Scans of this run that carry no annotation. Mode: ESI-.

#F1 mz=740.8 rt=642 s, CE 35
- MAJOR (above 50% of base peak): 452.8,588.6,604.4
- MODERATE (10-50%): 384.7,468.4,520.7,656.3,656.9,672.6
- MINOR (below 10%): 316.8,332.7,605.0,694.2

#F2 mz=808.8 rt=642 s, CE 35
- MAJOR (above 50% of base peak): 520.6,588.8,656.5,672.6
- MODERATE (10-50%): 384.8,400.4,452.7,604.5,724.7,740.8
- MINOR (below 10%): 762.9

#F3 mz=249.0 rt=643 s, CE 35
- MAJOR (above 50% of base peak): 112.9
- MODERATE (10-50%): 180.8

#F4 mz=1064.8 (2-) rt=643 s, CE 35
- MAJOR (above 50% of base peak): 1989.3
- MODERATE (10-50%): 928.5,955.4,1811.1,1836.7,1863.2
- MINOR (below 10%): 983.0,1030.6,1777.3,1936.7,1967.0,1976.2

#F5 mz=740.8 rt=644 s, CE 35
- MAJOR (above 50% of base peak): 520.7,588.5,604.7,656.6
- MODERATE (10-50%): 316.8,384.5,452.7,536.4,672.3
- MINOR (below 10%): 249.2,468.7

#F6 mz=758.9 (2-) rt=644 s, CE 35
- MAJOR (above 50% of base peak): 520.8,674.7,690.5,996.4,1063.8,1064.6,1268.0,1268.7,1338.4,1423.8
- MODERATE (10-50%): 316.9,384.6,385.3,452.2,467.1,527.1,588.7,605.5,622.8,691.1,724.9,851.2,860.7,928.5,1128.9,1132.5,1199.4,1200.6

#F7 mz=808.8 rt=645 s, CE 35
- MAJOR (above 50% of base peak): 588.7,656.6,672.5
- MODERATE (10-50%): 384.6,452.6,520.8,536.7,604.7,724.4,740.3

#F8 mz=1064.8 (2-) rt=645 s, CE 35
- MAJOR (above 50% of base peak): 656.0,928.7,996.5,1033.6,1832.0,1965.1
- MODERATE (10-50%): 929.3,1608.1,1942.6,1977.7,1994.3

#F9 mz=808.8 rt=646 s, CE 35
- MAJOR (above 50% of base peak): 520.7,588.7,656.7,672.6,740.6
- MODERATE (10-50%): 384.8,452.9,536.8,724.6
- MINOR (below 10%): 604.6,691.0,762.1

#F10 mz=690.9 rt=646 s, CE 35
- MAJOR (above 50% of base peak): 623.0
- MODERATE (10-50%): 233.1,354.3,454.0,553.0,554.5,576.9,621.1
- MINOR (below 10%): 621.8

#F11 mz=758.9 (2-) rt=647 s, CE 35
- MAJOR (above 50% of base peak): 520.7,928.5,996.4,1064.4,1132.5,1200.4,1268.5,1336.1
- MODERATE (10-50%): 316.6,452.9,470.8,588.9,604.7,606.7,622.9,656.7,672.8,674.7,690.1,690.9,699.1,724.6,792.8,860.7,916.5,1131.5,1194.7,1338.1

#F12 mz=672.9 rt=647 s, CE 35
- MAJOR (above 50% of base peak): 604.5,654.9
- MODERATE (10-50%): 316.9,384.8,452.5,468.8,520.5,536.9,588.3,589.1,626.0
- MINOR (below 10%): 249.2,453.3,486.9,493.9,553.0

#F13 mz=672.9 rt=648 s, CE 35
- MAJOR (above 50% of base peak): 452.9,588.8,604.3
- MODERATE (10-50%): 520.8,536.8,605.2
- MINOR (below 10%): 384.9

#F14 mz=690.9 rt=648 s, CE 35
- MAJOR (above 50% of base peak): 622.9
- MODERATE (10-50%): 510.9,554.7,644.2
- MINOR (below 10%): 506.3,606.4

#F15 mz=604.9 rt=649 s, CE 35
- MAJOR (above 50% of base peak): 452.8,468.6,520.8
- MODERATE (10-50%): 316.8,384.8,536.3
- MINOR (below 10%): 332.9

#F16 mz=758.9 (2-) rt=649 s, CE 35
- MAJOR (above 50% of base peak): 622.8,690.8,928.5,1200.4,1268.2
- MODERATE (10-50%): 452.4,520.9,588.9,606.8,674.5,713.1,724.2,792.8,860.4,996.1,996.8,1064.0,1065.0,1132.2,1339.7,1404.1,1506.4
- MINOR (below 10%): 656.5,657.2,668.0,687.2,706.1,725.0

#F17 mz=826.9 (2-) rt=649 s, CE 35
- MAJOR (above 50% of base peak): 758.9,1064.4,1336.1,1404.3
- MODERATE (10-50%): 383.0,384.9,520.5,538.6,647.1,690.9,724.3,724.9,792.7,927.6,928.6,996.8,1132.5,1200.1,1268.5,1540.1
- MINOR (below 10%): 317.1,579.1,588.7,657.0,674.8,804.0,1200.8

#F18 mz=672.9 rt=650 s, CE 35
- MAJOR (above 50% of base peak): 520.6,536.6
- MODERATE (10-50%): 249.2,588.5,604.9
- MINOR (below 10%): 469.3,548.5

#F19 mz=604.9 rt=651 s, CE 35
- MAJOR (above 50% of base peak): 452.7,468.8,520.7
- MODERATE (10-50%): 317.0,384.3,384.9,442.0,468.2,536.1,536.7
- MINOR (below 10%): 248.9,295.4,478.9,582.9

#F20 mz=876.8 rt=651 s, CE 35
- MAJOR (above 50% of base peak): 588.6,656.7,724.5,740.7,808.5
- MODERATE (10-50%): 452.7,520.7,604.5,791.7,792.6
- MINOR (below 10%): 384.8,536.8,672.1,672.8,807.6,843.0

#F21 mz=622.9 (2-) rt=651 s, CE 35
- MAJOR (above 50% of base peak): 575.8
- MODERATE (10-50%): 486.1,538.9,553.9,555.1,577.0
- MINOR (below 10%): 251.2,370.9,375.3,442.8,484.9,1131.9

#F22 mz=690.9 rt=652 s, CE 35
- MAJOR (above 50% of base peak): 511.0,623.2
- MODERATE (10-50%): 439.0,442.9,553.7,621.8,622.6
- MINOR (below 10%): 387.2,468.9,570.5,643.0,644.0

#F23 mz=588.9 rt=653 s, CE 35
- MAJOR (above 50% of base peak): 452.7
- MODERATE (10-50%): 316.8,384.8,520.7
- MINOR (below 10%): 248.9

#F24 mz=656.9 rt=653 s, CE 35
- MAJOR (above 50% of base peak): 520.7
- MODERATE (10-50%): 384.9,452.7,588.6
- MINOR (below 10%): 316.9

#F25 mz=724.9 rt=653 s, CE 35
- MAJOR (above 50% of base peak): 588.6
- MODERATE (10-50%): 452.8,520.6,656.6
- MINOR (below 10%): 316.8

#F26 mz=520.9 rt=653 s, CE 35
- MAJOR (above 50% of base peak): 384.7
- MODERATE (10-50%): 248.9,316.9,452.8

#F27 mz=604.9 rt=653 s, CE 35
- MAJOR (above 50% of base peak): 442.1,452.8,468.7,520.6
- MODERATE (10-50%): 312.2,317.0,344.1,362.2,384.8,467.7,530.9,536.5
- MINOR (below 10%): 291.2,321.0,403.3,443.2,488.2

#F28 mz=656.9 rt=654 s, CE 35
- MAJOR (above 50% of base peak): 520.7
- MODERATE (10-50%): 384.7,452.8,588.7
- MINOR (below 10%): 316.8

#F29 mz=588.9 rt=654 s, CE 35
- MAJOR (above 50% of base peak): 452.7
- MODERATE (10-50%): 316.9,384.8,520.6
- MINOR (below 10%): 248.9

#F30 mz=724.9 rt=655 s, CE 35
- MAJOR (above 50% of base peak): 588.6
- MODERATE (10-50%): 452.7,520.7,656.6
- MINOR (below 10%): 316.9,384.8

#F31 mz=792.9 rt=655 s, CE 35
- MAJOR (above 50% of base peak): 520.6,656.7
- MODERATE (10-50%): 452.6,588.7,724.6
- MINOR (below 10%): 384.9

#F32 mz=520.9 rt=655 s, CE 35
- MAJOR (above 50% of base peak): 384.8
- MODERATE (10-50%): 248.9,316.8,452.7

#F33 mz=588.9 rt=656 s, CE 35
- MAJOR (above 50% of base peak): 452.7
- MODERATE (10-50%): 316.8,384.8,520.7

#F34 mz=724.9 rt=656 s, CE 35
- MAJOR (above 50% of base peak): 588.6
- MODERATE (10-50%): 452.7,520.7,656.6
- MINOR (below 10%): 316.9,384.7

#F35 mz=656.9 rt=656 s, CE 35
- MAJOR (above 50% of base peak): 520.7
- MODERATE (10-50%): 384.8,452.7,588.6
- MINOR (below 10%): 316.8

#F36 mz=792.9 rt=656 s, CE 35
- MAJOR (above 50% of base peak): 520.7,656.5
- MODERATE (10-50%): 452.7,588.7,724.6
- MINOR (below 10%): 384.7

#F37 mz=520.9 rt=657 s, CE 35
- MAJOR (above 50% of base peak): 384.8
- MODERATE (10-50%): 248.9,316.9,452.7

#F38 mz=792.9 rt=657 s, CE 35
- MAJOR (above 50% of base peak): 656.6
- MODERATE (10-50%): 452.7,520.8,588.6,724.6
- MINOR (below 10%): 384.8,520.2

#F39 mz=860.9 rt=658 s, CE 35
- MAJOR (above 50% of base peak): 588.7,724.1
- MODERATE (10-50%): 520.7
- MINOR (below 10%): 634.9,656.5,724.9,792.9

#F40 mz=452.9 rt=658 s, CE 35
- MAJOR (above 50% of base peak): 316.8
- MODERATE (10-50%): 384.7
- MINOR (below 10%): 248.9

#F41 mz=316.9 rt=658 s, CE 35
- MAJOR (above 50% of base peak): 248.9
- MODERATE (10-50%): 180.9
- MINOR (below 10%): 112.9

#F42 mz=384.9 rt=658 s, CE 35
- MAJOR (above 50% of base peak): 248.9,316.9
- MINOR (below 10%): 112.9

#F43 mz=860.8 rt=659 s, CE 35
- MAJOR (above 50% of base peak): 588.7,724.5,792.3
- MODERATE (10-50%): 317.0,357.8,384.8,452.8,520.7,656.5,756.8,792.9
- MINOR (below 10%): 814.8

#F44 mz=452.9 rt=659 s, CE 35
- MAJOR (above 50% of base peak): 316.8
- MODERATE (10-50%): 248.9,384.8

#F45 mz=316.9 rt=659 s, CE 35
- MAJOR (above 50% of base peak): 248.9
- MODERATE (10-50%): 180.9
- MINOR (below 10%): 113.0

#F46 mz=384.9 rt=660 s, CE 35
- MAJOR (above 50% of base peak): 248.9,316.8
- MINOR (below 10%): 112.9

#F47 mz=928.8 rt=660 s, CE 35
- MAJOR (above 50% of base peak): 656.7,875.9
- MODERATE (10-50%): 405.4,588.8,724.9,767.1,869.1
- MINOR (below 10%): 673.1

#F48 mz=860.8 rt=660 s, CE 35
- MAJOR (above 50% of base peak): 588.6,656.3,724.3
- MODERATE (10-50%): 452.6,520.9,725.0,792.6
- MINOR (below 10%): 786.8

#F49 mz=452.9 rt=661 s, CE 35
- MAJOR (above 50% of base peak): 316.8
- MODERATE (10-50%): 249.0,384.8

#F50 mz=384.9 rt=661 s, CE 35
- MAJOR (above 50% of base peak): 248.9,316.7
- MINOR (below 10%): 112.9

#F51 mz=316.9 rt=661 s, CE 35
- MAJOR (above 50% of base peak): 248.8
- MODERATE (10-50%): 180.9
- MINOR (below 10%): 112.9

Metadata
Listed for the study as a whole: food metagenome, blank sample
MS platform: LTQ-FT (Thermo Fisher Scientific)
Run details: organism: food metagenome; food: Bread
Study: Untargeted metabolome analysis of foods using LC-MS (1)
